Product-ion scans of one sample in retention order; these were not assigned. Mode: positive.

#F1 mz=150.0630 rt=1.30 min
105.034 : 10000;
95.048 : 2185;
77.038 : 1477;
106.038 : 401

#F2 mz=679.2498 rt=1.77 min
365.135 : 10000;
337.104 : 5166;
366.138 : 2472;
338.108 : 1362

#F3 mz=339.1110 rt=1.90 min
337.105 : 10000;
163.075 : 2554;
105.035 : 1155;
235.045 : 513;
215.022 : 491;
197.015 : 459

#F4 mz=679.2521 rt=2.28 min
365.135 : 10000;
337.103 : 5220;
366.140 : 2255;
338.110 : 969;
367.141 : 427

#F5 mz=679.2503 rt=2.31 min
365.135 : 10000;
337.103 : 5508;
366.140 : 2267;
338.109 : 1063

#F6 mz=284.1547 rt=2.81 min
265.140 : 10000;
167.068 : 8047;
284.155 : 3264;
266.143 : 2393;
163.074 : 2150;
215.024 : 2116;
107.049 : 1862;
233.067 : 1786;
282.139 : 1334;
215.058 : 1070

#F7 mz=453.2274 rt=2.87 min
453.228 : 10000;
435.219 : 5811;
436.220 : 1378;
451.213 : 843;
437.228 : 320

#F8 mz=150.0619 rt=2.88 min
105.034 : 10000;
95.049 : 2756;
77.038 : 1737;
106.036 : 865;
150.065 : 542

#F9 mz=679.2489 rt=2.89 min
365.135 : 10000;
337.102 : 4734;
366.138 : 1859;
338.105 : 850

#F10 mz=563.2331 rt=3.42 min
319.105 : 10000;
301.094 : 3789;
263.079 : 2498;
320.107 : 1429;
245.069 : 1376;
563.234 : 719;
302.097 : 463;
267.155 : 443

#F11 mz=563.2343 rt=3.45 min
319.104 : 10000;
301.094 : 3711;
263.080 : 2484;
320.106 : 1511;
267.154 : 1505;
245.069 : 1356;
563.233 : 916;
337.103 : 865;
247.092 : 724;
302.099 : 561

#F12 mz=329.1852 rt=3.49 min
149.058 : 10000;
105.033 : 2052;
263.075 : 1107;
245.069 : 1011;
150.063 : 954;
247.081 : 730;
237.088 : 682;
211.072 : 611;
149.094 : 553;
159.075 : 525

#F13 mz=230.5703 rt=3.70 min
215.021 : 10000;
105.033 : 8301;
197.011 : 6309;
149.059 : 4080;
179.001 : 3513;
160.990 : 1422;
95.049 : 837;
216.024 : 737;
163.027 : 663;
106.037 : 616

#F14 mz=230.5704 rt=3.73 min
215.022 : 10000;
105.033 : 7959;
197.011 : 6270;
149.058 : 3640;
179.001 : 3411;
160.990 : 1438;
95.049 : 1110;
216.025 : 1056;
106.037 : 852;
163.027 : 660

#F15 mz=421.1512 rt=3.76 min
149.059 : 10000;
105.033 : 1986;
211.095 : 1910;
247.084 : 1676;
150.063 : 922;
229.073 : 878

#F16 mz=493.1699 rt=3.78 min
301.094 : 10000;
319.104 : 2781;
283.083 : 1782;
285.063 : 1653;
302.099 : 1447;
303.028 : 833;
215.020 : 639;
267.052 : 623;
320.109 : 588;
281.135 : 536

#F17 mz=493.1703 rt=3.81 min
301.095 : 10000;
319.104 : 3291;
285.063 : 2595;
283.084 : 1929;
263.078 : 1682;
215.021 : 1396;
302.097 : 1309;
267.052 : 1243;
303.030 : 1114;
283.150 : 1071

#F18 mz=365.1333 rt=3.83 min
365.136 : 10000;
251.124 : 9562;
215.021 : 8592;
197.012 : 5494;
349.198 : 4665;
179.001 : 2899;
105.033 : 2672;
293.133 : 2265;
285.061 : 2089;
363.214 : 1674

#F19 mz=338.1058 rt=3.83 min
215.023 : 10000;
197.011 : 4580;
179.002 : 4418;
336.183 : 3564;
338.105 : 3297;
221.075 : 2804;
285.064 : 2042;
267.050 : 1883;
335.175 : 1468;
105.032 : 1375

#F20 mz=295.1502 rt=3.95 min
295.149 : 10000;
215.022 : 4985;
197.012 : 2859;
179.002 : 1492;
211.075 : 863;
293.172 : 773;
160.990 : 653;
135.116 : 551;
149.099 : 539;
153.092 : 509

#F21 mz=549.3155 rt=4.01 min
337.104 : 10000;
338.105 : 2222;
233.077 : 1512;
133.085 : 459

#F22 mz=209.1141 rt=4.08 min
105.034 : 10000;
149.058 : 3872;
95.049 : 1191;
149.094 : 1011;
77.040 : 547;
149.020 : 527;
106.039 : 499

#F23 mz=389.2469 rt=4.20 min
389.249 : 10000;
217.079 : 3003;
373.194 : 632;
337.105 : 537;
235.092 : 516;
247.083 : 476;
305.076 : 439;
125.095 : 430;
227.128 : 393;
245.134 : 371

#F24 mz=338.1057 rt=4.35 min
336.185 : 10000;
338.105 : 3154;
335.177 : 2859;
167.066 : 1122;
215.021 : 762;
109.065 : 696;
289.099 : 671;
133.099 : 647;
290.093 : 623

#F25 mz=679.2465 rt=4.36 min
365.134 : 10000;
337.102 : 6484;
366.138 : 2174;
335.182 : 1553;
338.105 : 1506;
365.191 : 635;
336.182 : 511;
367.138 : 475;
351.210 : 449

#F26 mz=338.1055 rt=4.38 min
336.184 : 10000;
338.107 : 5633;
335.180 : 5512;
167.070 : 2549;
215.018 : 2329;
273.096 : 2190;
291.113 : 1833;
163.072 : 1585;
105.033 : 1487;
135.116 : 1474

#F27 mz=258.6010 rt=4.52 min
105.033 : 10000;
215.020 : 5493;
163.073 : 4348;
197.011 : 3308;
179.001 : 1968;
106.036 : 880;
160.990 : 674;
216.023 : 660;
164.078 : 599;
95.049 : 492

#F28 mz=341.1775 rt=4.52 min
105.032 : 10000;
163.074 : 9878;
149.011 : 1902;
253.012 : 1530;
269.102 : 1197;
209.023 : 1174;
131.004 : 1157;
247.083 : 1151;
150.981 : 1117;
287.116 : 1014

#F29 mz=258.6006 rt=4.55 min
105.032 : 10000;
215.022 : 5127;
163.074 : 3682;
197.010 : 3325;
179.000 : 1864;
106.036 : 864;
160.990 : 452;
164.076 : 400

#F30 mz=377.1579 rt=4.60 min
258.099 : 10000;
215.021 : 6079;
295.082 : 3977;
197.010 : 3579;
313.094 : 2178;
197.082 : 2142;
179.000 : 1947;
105.032 : 1929;
191.058 : 1140;
209.067 : 1062

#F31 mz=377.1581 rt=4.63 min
258.100 : 10000;
215.021 : 7217;
295.083 : 4800;
197.011 : 4351;
313.093 : 3196;
197.082 : 2189;
105.032 : 1798;
178.999 : 1484;
206.086 : 1226;
209.066 : 1077

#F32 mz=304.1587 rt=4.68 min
215.022 : 10000;
287.113 : 7383;
197.011 : 6562;
269.105 : 5054;
105.032 : 2712;
178.998 : 2622;
247.082 : 2517;
231.088 : 2098;
160.991 : 1831;
191.059 : 1770

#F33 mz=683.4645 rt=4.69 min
353.227 : 10000;
354.230 : 2120;
387.203 : 1129;
369.193 : 466

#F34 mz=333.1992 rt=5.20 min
149.058 : 10000;
165.055 : 2778;
105.033 : 2161;
121.027 : 1882;
150.064 : 836;
333.201 : 612

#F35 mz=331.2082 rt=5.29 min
149.058 : 10000;
105.032 : 2002;
165.054 : 1688;
150.062 : 1099;
125.094 : 927;
97.100 : 637;
121.027 : 545;
189.110 : 431;
107.085 : 405

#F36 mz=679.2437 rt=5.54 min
365.133 : 10000;
337.102 : 4917;
366.138 : 2532;
385.189 : 1666;
338.104 : 1263;
367.182 : 620;
335.217 : 475;
365.193 : 466

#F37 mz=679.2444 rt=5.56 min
365.133 : 10000;
337.102 : 5571;
366.134 : 2328;
338.106 : 1122;
385.186 : 986;
335.215 : 795;
351.214 : 768;
383.171 : 525;
365.192 : 487;
677.386 : 443

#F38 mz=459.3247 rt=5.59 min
459.325 : 10000;
457.305 : 1250;
457.260 : 795;
245.068 : 646;
227.127 : 623;
457.224 : 465;
109.099 : 409;
125.095 : 381;
285.055 : 381;
269.102 : 363

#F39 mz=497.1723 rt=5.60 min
497.172 : 10000;
261.108 : 1464;
233.078 : 1120;
381.094 : 975;
495.243 : 568;
149.059 : 494;
495.294 : 439;
234.080 : 272;
215.021 : 269;
305.100 : 264

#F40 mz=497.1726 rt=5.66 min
497.172 : 10000;
381.089 : 2639;
233.077 : 2515;
382.095 : 784;
234.080 : 471;
261.107 : 348;
495.294 : 154;
149.057 : 124;
105.034 : 117;
305.095 : 114

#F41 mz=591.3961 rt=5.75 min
591.403 : 10000;
337.103 : 2170;
589.384 : 2075;
227.127 : 1736;
371.205 : 1049;
189.108 : 941;
415.228 : 922;
261.107 : 732;
338.106 : 674;
369.194 : 633

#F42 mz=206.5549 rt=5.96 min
105.033 : 10000;
197.010 : 9863;
179.001 : 5347;
160.991 : 2549;
95.047 : 2148;
150.980 : 2148;
77.038 : 1305;
198.011 : 929;
168.994 : 836;
187.003 : 801

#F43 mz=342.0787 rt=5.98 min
105.033 : 10000;
149.058 : 8135;
283.023 : 2416;
238.998 : 2247;
212.983 : 2216;
150.983 : 1976;
195.009 : 1415;
168.993 : 1017;
106.036 : 846;
163.074 : 811

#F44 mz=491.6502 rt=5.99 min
334.093 : 10000;
149.058 : 5195;
105.032 : 2903;
475.102 : 2717;
335.096 : 1210;
371.077 : 1125;
215.021 : 869;
389.087 : 863;
285.062 : 786;
476.105 : 743

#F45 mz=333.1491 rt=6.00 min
149.058 : 10000;
105.032 : 3049;
150.061 : 1047;
215.021 : 986;
197.010 : 644

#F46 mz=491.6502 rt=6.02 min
334.093 : 10000;
149.058 : 5288;
105.032 : 2952;
475.102 : 2734;
335.096 : 1292;
371.077 : 1158;
215.021 : 941;
389.087 : 809;
285.062 : 780;
476.105 : 768

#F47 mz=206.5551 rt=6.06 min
105.034 : 10000;
197.011 : 7661;
178.999 : 4656;
160.989 : 3804;
95.047 : 1942;
77.037 : 1764;
150.985 : 895;
196.977 : 681

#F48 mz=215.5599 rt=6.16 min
105.033 : 10000;
197.012 : 8883;
179.001 : 6395;
95.050 : 1704;
116.999 : 1693;
160.991 : 1636;
77.037 : 1521;
202.014 : 1106

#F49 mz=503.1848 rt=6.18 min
149.058 : 10000;
105.032 : 1350;
150.061 : 1112;
282.080 : 437;
193.082 : 417

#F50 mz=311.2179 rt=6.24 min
149.058 : 10000;
105.033 : 3462;
293.208 : 1577;
193.124 : 497

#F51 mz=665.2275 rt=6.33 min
351.116 : 10000;
337.101 : 7676;
352.119 : 2201;
338.105 : 1497;
371.206 : 421

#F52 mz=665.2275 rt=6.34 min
351.116 : 10000;
337.101 : 8193;
352.121 : 2350;
338.104 : 1602

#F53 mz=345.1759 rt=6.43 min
105.032 : 10000;
345.175 : 9028;
163.073 : 7998;
289.114 : 4104;
233.051 : 1487;
149.057 : 1176;
164.078 : 942;
215.045 : 837;
123.080 : 500

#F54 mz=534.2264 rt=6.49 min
149.058 : 10000;
531.362 : 2223;
150.061 : 1022;
193.082 : 942;
531.318 : 901;
532.360 : 752;
293.208 : 663;
351.146 : 651;
105.034 : 436

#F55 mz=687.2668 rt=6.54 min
345.175 : 10000;
347.157 : 2854;
365.130 : 2468;
346.181 : 1857;
366.133 : 647;
289.115 : 645;
353.195 : 645;
685.430 : 525;
291.094 : 496;
348.160 : 438

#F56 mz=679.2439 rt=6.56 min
337.101 : 10000;
365.132 : 5947;
338.104 : 2012;
366.136 : 1381

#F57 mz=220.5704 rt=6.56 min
215.021 : 10000;
105.033 : 7817;
197.010 : 6904;
179.000 : 2664;
150.982 : 2235;
160.987 : 1334;
95.049 : 1091;
168.993 : 999;
214.986 : 960;
216.026 : 651

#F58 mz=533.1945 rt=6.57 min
503.131 : 10000;
362.123 : 8916;
105.032 : 7085;
163.073 : 6128;
504.136 : 3147;
215.021 : 1094;
399.107 : 963;
521.141 : 963;
363.126 : 953;
164.078 : 923

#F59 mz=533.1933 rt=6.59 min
503.133 : 10000;
362.124 : 7505;
105.033 : 7437;
163.074 : 5889;
504.136 : 3215;
531.358 : 2820;
164.078 : 1346;
363.125 : 1179;
505.143 : 1016;
149.059 : 975

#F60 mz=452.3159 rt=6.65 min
155.068 : 10000;
163.132 : 3921;
111.044 : 2263;
317.187 : 2166;
295.067 : 2034;
145.118 : 1957;
157.089 : 1908;
89.058 : 1637;
217.106 : 1365;
173.079 : 1331

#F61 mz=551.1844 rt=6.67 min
149.058 : 10000;
150.061 : 1078;
105.032 : 1043;
193.085 : 616

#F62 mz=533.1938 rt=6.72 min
362.123 : 10000;
163.073 : 9912;
503.131 : 9214;
105.032 : 8770;
399.106 : 5786;
521.141 : 3918;
301.105 : 3518;
504.135 : 2983;
215.020 : 1614;
381.097 : 1477

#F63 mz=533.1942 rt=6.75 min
163.074 : 10000;
503.132 : 9541;
362.123 : 9326;
105.032 : 8950;
399.107 : 6138;
301.105 : 3591;
521.141 : 3203;
504.135 : 2776;
215.021 : 1799;
381.096 : 1641

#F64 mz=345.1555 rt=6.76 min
163.073 : 10000;
105.032 : 9429;
164.077 : 1196;
106.036 : 853

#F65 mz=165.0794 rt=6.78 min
105.034 : 10000;
95.048 : 3245;
77.038 : 1632;
106.037 : 1266

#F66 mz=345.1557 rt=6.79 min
163.073 : 10000;
105.032 : 9590;
164.077 : 1237;
106.035 : 835

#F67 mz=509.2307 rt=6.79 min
163.074 : 10000;
362.124 : 9277;
503.133 : 8643;
105.032 : 8096;
399.108 : 6348;
301.105 : 4221;
504.134 : 3345;
381.099 : 1633;
215.020 : 1627;
363.126 : 1172

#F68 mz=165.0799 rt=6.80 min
105.034 : 10000;
95.048 : 3064;
77.038 : 1909;
106.036 : 1561

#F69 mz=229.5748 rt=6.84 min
215.020 : 10000;
105.032 : 6167;
197.010 : 5762;
179.000 : 2554;
95.048 : 911;
160.987 : 573

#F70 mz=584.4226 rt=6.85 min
242.282 : 10000;
243.286 : 1576;
580.998 : 1188;
581.332 : 949;
133.084 : 840;
89.060 : 706;
163.074 : 535;
581.668 : 432;
247.204 : 417;
121.064 : 413

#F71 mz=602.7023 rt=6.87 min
365.133 : 10000;
133.085 : 4209;
261.108 : 2119;
247.205 : 2073;
366.137 : 1943;
89.059 : 1919;
177.113 : 1908;
121.064 : 1896;
451.229 : 1632;
291.232 : 1043

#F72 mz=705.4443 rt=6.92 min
365.142 : 10000;
366.145 : 1906

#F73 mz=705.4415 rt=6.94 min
705.437 : 10000;
365.144 : 8857;
366.147 : 1517;
133.089 : 726;
702.427 : 637;
702.932 : 574;
247.211 : 489

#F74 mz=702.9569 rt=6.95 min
365.144 : 10000;
133.089 : 2367;
247.211 : 1627;
177.116 : 1517;
291.239 : 1174;
366.148 : 965;
89.062 : 865;
144.080 : 770;
166.095 : 764;
121.067 : 751

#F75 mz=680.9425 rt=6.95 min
365.144 : 10000;
133.089 : 3525;
337.112 : 3469;
247.211 : 2446;
366.147 : 2162;
177.116 : 1707;
291.237 : 1378;
89.061 : 1359;
144.080 : 1178;
451.242 : 920

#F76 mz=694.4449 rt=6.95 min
133.088 : 10000;
247.212 : 8033;
691.411 : 6544;
451.239 : 6346;
291.238 : 5657;
89.061 : 5392;
177.116 : 5392;
144.080 : 3715;
121.068 : 3470;
407.211 : 3436

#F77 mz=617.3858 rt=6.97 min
617.381 : 10000;
614.372 : 890;
614.873 : 697;
540.016 : 589;
133.089 : 519;
247.210 : 443;
177.115 : 313;
89.061 : 275;
477.997 : 248;
615.378 : 244

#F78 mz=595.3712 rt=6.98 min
595.367 : 10000;
592.358 : 1047;
592.862 : 645;
133.088 : 567;
593.362 : 410;
247.211 : 372;
89.061 : 258;
177.117 : 253;
121.067 : 252;
291.236 : 186

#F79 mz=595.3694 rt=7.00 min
595.366 : 10000;
592.357 : 1017;
592.859 : 693;
133.088 : 550;
593.360 : 444;
247.210 : 350;
121.066 : 272;
177.116 : 234;
89.061 : 221;
291.238 : 183

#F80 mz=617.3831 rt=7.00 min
617.380 : 10000;
319.231 : 1022;
540.015 : 989;
614.372 : 962;
614.873 : 661;
133.088 : 504;
477.999 : 452;
247.210 : 395;
615.375 : 341;
558.024 : 341

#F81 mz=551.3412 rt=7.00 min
551.339 : 10000;
548.330 : 1063;
549.331 : 829;
548.831 : 727;
133.089 : 459;
247.210 : 384;
549.657 : 374;
121.067 : 363;
177.116 : 294;
89.060 : 261

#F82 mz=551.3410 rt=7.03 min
551.339 : 10000;
548.332 : 1174;
548.832 : 737;
549.331 : 636;
133.088 : 511;
121.066 : 396;
247.210 : 387;
89.061 : 275;
549.661 : 262;
177.114 : 235

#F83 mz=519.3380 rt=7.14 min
517.376 : 10000;
519.337 : 7935;
516.327 : 768;
516.830 : 608

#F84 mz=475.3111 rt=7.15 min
473.350 : 10000;
475.310 : 6616;
472.301 : 1533;
472.804 : 1011

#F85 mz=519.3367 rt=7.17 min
519.337 : 10000;
517.376 : 6362;
516.324 : 1304;
516.829 : 659;
133.088 : 311

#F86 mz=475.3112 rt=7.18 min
475.310 : 10000;
473.350 : 8569;
472.301 : 2008;
472.803 : 1517;
133.086 : 529

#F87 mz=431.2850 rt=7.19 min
429.323 : 10000;
431.284 : 2834;
428.275 : 2406;
428.777 : 2209

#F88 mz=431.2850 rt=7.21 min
429.323 : 10000;
431.284 : 3152;
428.274 : 3083;
428.778 : 2181

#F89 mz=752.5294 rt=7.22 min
752.529 : 10000;
749.510 : 298;
749.461 : 156;
750.516 : 142

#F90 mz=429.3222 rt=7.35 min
429.323 : 10000;
133.088 : 209;
406.261 : 209;
89.059 : 208;
207.056 : 172;
251.081 : 148;
277.100 : 137;
406.764 : 119;
321.124 : 112;
233.073 : 108

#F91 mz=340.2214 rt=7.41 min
340.222 : 10000;
105.035 : 3567;
251.083 : 3127;
163.078 : 2438;
318.208 : 2244;
277.098 : 1923;
207.055 : 1493;
321.127 : 1133;
233.072 : 1124;
249.121 : 836

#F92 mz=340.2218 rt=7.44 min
340.222 : 10000;
298.278 : 8223;
280.267 : 4495;
105.035 : 3333;
207.057 : 2852;
163.077 : 2661;
251.083 : 2472;
277.098 : 2281;
233.071 : 1869;
299.281 : 1808

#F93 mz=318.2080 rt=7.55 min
318.210 : 10000;
251.083 : 3596;
207.055 : 3123;
277.098 : 2954;
233.073 : 2380;
183.080 : 2128;
150.064 : 2111;
149.059 : 1945;
161.067 : 1743;
205.096 : 1665

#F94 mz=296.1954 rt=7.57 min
296.196 : 10000;
207.056 : 4897;
251.082 : 4241;
277.100 : 3054;
233.071 : 2930;
181.039 : 2129;
161.064 : 1887;
183.080 : 1599;
205.094 : 1501;
163.030 : 1393

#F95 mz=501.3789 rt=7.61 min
501.379 : 10000;
499.364 : 309;
443.336 : 155;
459.300 : 93;
415.192 : 73;
274.185 : 71;
433.189 : 71;
498.831 : 51

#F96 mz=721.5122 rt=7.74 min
721.512 : 10000;
719.436 : 124;
719.495 : 106;
355.285 : 98;
718.467 : 74

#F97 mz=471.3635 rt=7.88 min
471.369 : 10000;
453.340 : 1503;
454.342 : 758;
469.335 : 509;
383.331 : 384;
251.052 : 301;
137.134 : 298;
455.354 : 267

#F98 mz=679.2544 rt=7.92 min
365.139 : 10000;
677.486 : 6987;
337.108 : 5483;
366.141 : 2366;
338.114 : 874;
367.145 : 623

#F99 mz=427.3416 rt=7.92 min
427.342 : 10000;
151.073 : 702;
393.351 : 530;
213.168 : 511;
311.299 : 437;
197.083 : 398;
157.097 : 388;
159.117 : 378

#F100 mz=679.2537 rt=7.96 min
365.139 : 10000;
677.484 : 9971;
337.107 : 5356;
366.143 : 1985;
338.110 : 808

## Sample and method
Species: Homo sapiens
MS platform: maXis
Preparation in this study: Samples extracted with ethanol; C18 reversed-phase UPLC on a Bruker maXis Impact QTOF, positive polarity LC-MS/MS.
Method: C18 RP-UPLC maXis Impact positive mode
Material: skin swab
Clinical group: healthy late preterm infant
